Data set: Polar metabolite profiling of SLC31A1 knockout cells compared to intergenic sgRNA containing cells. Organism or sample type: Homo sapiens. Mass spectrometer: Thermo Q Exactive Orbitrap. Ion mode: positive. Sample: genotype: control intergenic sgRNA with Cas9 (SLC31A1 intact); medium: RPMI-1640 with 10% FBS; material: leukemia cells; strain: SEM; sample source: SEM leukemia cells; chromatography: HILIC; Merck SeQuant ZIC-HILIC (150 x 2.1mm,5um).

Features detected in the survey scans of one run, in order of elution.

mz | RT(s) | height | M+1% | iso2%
196.073 | 513 | 1.6e6 | - | -
228.086 | 513 | 1.5e6 | - | -
200.103 | 513 | 4.8e5 | - | -
329.005 | 513 | 2.8e5 | - | -
325.031 | 513 | 2.5e5 | - | -
247.140 | 514 | 9.2e5 | - | -
299.087 | 515 | 9.8e5 | - | -
275.123 | 515 | 9.0e5 | - | -
219.106 | 515 | 7.9e5 | - | -
283.092 | 515 | 7.5e5 | - | -
246.108 | 515 | 5.1e5 | - | -
225.048 | 515 | 3.3e5 | - | -
389.118 | 515 | 3.2e5 | - | -
234.077 | 516 | 1.4e6 | - | -
84.044 | 516 | 1.4e6 | - | -
220.095 | 516 | 1.3e6 | - | -
289.103 | 516 | 1.1e6 | - | -
287.076 | 516 | 8.9e5 | - | -
188.092 | 516 | 7.5e5 | - | -
137.071 | 516 | 7.3e5 | - | -
124.063 | 516 | 6.6e5 | - | -
321.129 | 516 | 6.3e5 | - | -
299.076 | 516 | 2.8e5 | - | -
302.087 | 518 | 2.1e6 | - | -
216.050 | 518 | 1.7e6 | - | -
246.061 | 518 | 1.2e6 | - | -
380.118 | 518 | 1.0e6 | - | -
241.082 | 518 | 9.6e5 | - | -
258.059 | 518 | 9.1e5 | - | -
286.055 | 518 | 7.4e5 | - | -
231.047 | 518 | 7.3e5 | - | -
194.066 | 518 | 7.3e5 | - | -
210.040 | 518 | 6.7e5 | - | -
270.061 | 518 | 5.8e5 | - | -
207.097 | 518 | 5.0e5 | - | -
259.044 | 518 | 4.8e5 | - | -
173.045 | 518 | 4.7e5 | - | -
187.060 | 518 | 4.6e5 | - | -
282.061 | 518 | 4.3e5 | - | -
342.102 | 518 | 4.0e5 | - | -
166.071 | 518 | 4.0e5 | - | -
224.055 | 518 | 3.9e5 | - | -
168.069 | 518 | 3.8e5 | - | -
136.039 | 518 | 3.6e5 | - | -
308.133 | 518 | 3.4e5 | - | -
281.106 | 518 | 3.2e5 | - | -
200.092 | 518 | 2.9e5 | - | -
147.040 | 519 | 1.9e6 | - | -
269.065 | 519 | 9.8e5 | - | -
194.045 | 519 | 8.4e5 | - | -
158.045 | 519 | 8.4e5 | - | -
305.086 | 519 | 7.8e5 | - | -
110.024 | 519 | 6.9e5 | - | -
192.050 | 519 | 6.3e5 | - | -
296.076 | 519 | 5.1e5 | - | -
239.055 | 519 | 5.0e5 | - | -
372.092 | 519 | 4.9e5 | - | -
336.052 | 519 | 4.6e5 | - | -
434.129 | 519 | 4.4e5 | - | -
275.076 | 519 | 4.1e5 | - | -
291.069 | 519 | 3.8e5 | - | -
401.213 | 519 | 3.1e5 | - | -
238.071 | 519 | 3.0e5 | - | -
138.076 | 519 | 3.0e5 | - | -
261.071 | 519 | 3.0e5 | - | -
291.090 | 519 | 2.6e5 | - | -
285.108 | 520 | 2.0e6 | 18 | -
185.045 | 520 | 1.7e6 | - | -
715.062 | 520 | 1.5e6 | - | -
167.034 | 520 | 1.4e6 | - | -
345.079 | 520 | 1.2e6 | - | -
157.049 | 520 | 1.2e6 | - | -
139.039 | 520 | 1.1e6 | - | -
717.059 | 520 | 9.5e5 | - | -
113.023 | 520 | 9.3e5 | - | -
188.055 | 520 | 8.7e5 | - | -
709.071 | 520 | 8.5e5 | - | -
446.053 | 520 | 7.9e5 | - | -
296.097 | 520 | 6.8e5 | - | -
285.060 | 520 | 6.8e5 | - | -
444.056 | 520 | 6.7e5 | - | -
501.053 | 520 | 6.2e5 | - | -
327.070 | 520 | 5.4e5 | - | -
281.076 | 520 | 5.1e5 | - | -
340.047 | 520 | 5.0e5 | - | -
366.139 | 520 | 4.9e5 | - | -
209.056 | 520 | 4.5e5 | - | -
187.108 | 520 | 4.5e5 | - | -
193.134 | 520 | 4.4e5 | - | -
402.102 | 520 | 4.0e5 | - | -
302.097 | 520 | 3.8e5 | - | -
719.056 | 520 | 3.7e5 | - | -
234.061 | 520 | 3.4e5 | - | -
143.034 | 520 | 3.3e5 | - | -
433.094 | 520 | 3.2e5 | - | -
353.097 | 520 | 3.2e5 | - | -
346.075 | 520 | 3.0e5 | - | -
391.134 | 520 | 2.4e5 | - | -
257.077 | 521 | 1.9e6 | - | -
713.065 | 521 | 1.7e6 | - | -
711.068 | 521 | 1.6e6 | - | -
230.077 | 521 | 1.5e6 | - | -
275.087 | 521 | 1.5e6 | - | -
340.123 | 521 | 1.2e6 | - | -
363.092 | 521 | 1.1e6 | - | -
126.055 | 521 | 1.1e6 | - | -
224.076 | 521 | 1.1e6 | - | -
314.086 | 521 | 1.0e6 | - | -
233.065 | 521 | 9.4e5 | - | -
338.108 | 521 | 9.1e5 | - | -
336.128 | 521 | 8.8e5 | - | -
306.082 | 521 | 8.8e5 | - | -
410.129 | 521 | 8.6e5 | - | -
331.113 | 521 | 8.1e5 | - | -
499.056 | 521 | 7.7e5 | - | -
338.049 | 521 | 7.6e5 | - | -
254.087 | 521 | 7.3e5 | - | -
348.128 | 521 | 6.7e5 | - | -
151.039 | 521 | 6.4e5 | - | -
342.081 | 521 | 6.2e5 | - | -
497.059 | 521 | 6.2e5 | - | -
354.082 | 521 | 6.2e5 | - | -
201.039 | 521 | 5.7e5 | - | -
264.071 | 521 | 5.6e5 | - | -
448.050 | 521 | 5.4e5 | - | -
213.094 | 521 | 5.4e5 | - | -
404.118 | 521 | 5.3e5 | - | -
146.045 | 521 | 4.4e5 | - | -
298.112 | 521 | 4.2e5 | - | -
285.071 | 521 | 4.2e5 | - | -
111.044 | 521 | 4.2e5 | - | -
168.029 | 521 | 4.1e5 | - | -
97.028 | 521 | 4.0e5 | - | -
207.040 | 521 | 4.0e5 | - | -
243.061 | 521 | 3.9e5 | - | -
347.107 | 521 | 3.8e5 | - | -
221.055 | 521 | 3.8e5 | - | -
177.087 | 521 | 3.6e5 | - | -
373.074 | 521 | 3.5e5 | - | -
263.076 | 521 | 3.3e5 | - | -
432.113 | 521 | 3.0e5 | - | -
255.061 | 521 | 3.0e5 | - | -
212.013 | 521 | 3.0e5 | - | -
466.155 | 521 | 2.8e5 | - | -
223.071 | 521 | 2.7e5 | - | -
352.123 | 522 | 1.9e6 | 15 | -
364.123 | 522 | 1.4e6 | - | -
324.092 | 522 | 1.3e6 | - | -
214.099 | 522 | 9.2e5 | - | -
159.040 | 522 | 9.2e5 | - | -
288.070 | 522 | 9.2e5 | - | -
253.082 | 522 | 9.0e5 | - | -
176.055 | 522 | 8.1e5 | - | -
376.123 | 522 | 7.3e5 | - | -
403.084 | 522 | 6.2e5 | - | -
204.050 | 522 | 6.1e5 | - | -
215.055 | 522 | 6.0e5 | - | -
205.082 | 522 | 5.7e5 | - | -
186.087 | 522 | 5.7e5 | - | -
396.113 | 522 | 5.6e5 | - | -
382.134 | 522 | 5.6e5 | - | -
221.065 | 522 | 5.4e5 | - | -
228.196 | 522 | 5.4e5 | - | -
345.092 | 522 | 5.1e5 | - | -
256.102 | 522 | 4.9e5 | - | -
197.044 | 522 | 4.7e5 | - | -
328.113 | 522 | 4.2e5 | - | -
345.129 | 522 | 4.1e5 | - | -
390.102 | 522 | 4.1e5 | - | -
349.123 | 522 | 4.0e5 | - | -
303.069 | 522 | 4.0e5 | - | -
239.066 | 522 | 4.0e5 | - | -
317.086 | 522 | 3.6e5 | - | -
365.118 | 522 | 3.2e5 | - | -
351.092 | 522 | 3.2e5 | - | -
267.090 | 522 | 3.2e5 | - | -
438.123 | 522 | 3.1e5 | - | -
293.134 | 522 | 2.7e5 | - | -
287.087 | 523 | 2.2e6 | 14 | -
334.113 | 523 | 2.1e6 | 13 | -
228.050 | 523 | 2.1e6 | - | -
324.128 | 523 | 2.1e6 | - | -
260.076 | 523 | 1.9e6 | - | -
310.113 | 523 | 1.4e6 | - | -
263.123 | 523 | 1.3e6 | - | -
276.195 | 523 | 1.3e6 | - | -
265.103 | 523 | 1.2e6 | - | -
295.056 | 523 | 1.0e6 | - | -
254.066 | 523 | 8.1e5 | - | -
394.134 | 523 | 7.7e5 | - | -
446.129 | 523 | 6.9e5 | - | -
333.129 | 523 | 6.4e5 | - | -
155.034 | 523 | 5.4e5 | - | -
122.024 | 523 | 4.7e5 | - | -
403.134 | 523 | 4.6e5 | - | -
398.129 | 523 | 4.1e5 | - | -
273.059 | 523 | 4.1e5 | - | -
313.175 | 523 | 4.1e5 | - | -
330.129 | 523 | 4.1e5 | - | -
245.065 | 523 | 4.0e5 | - | -
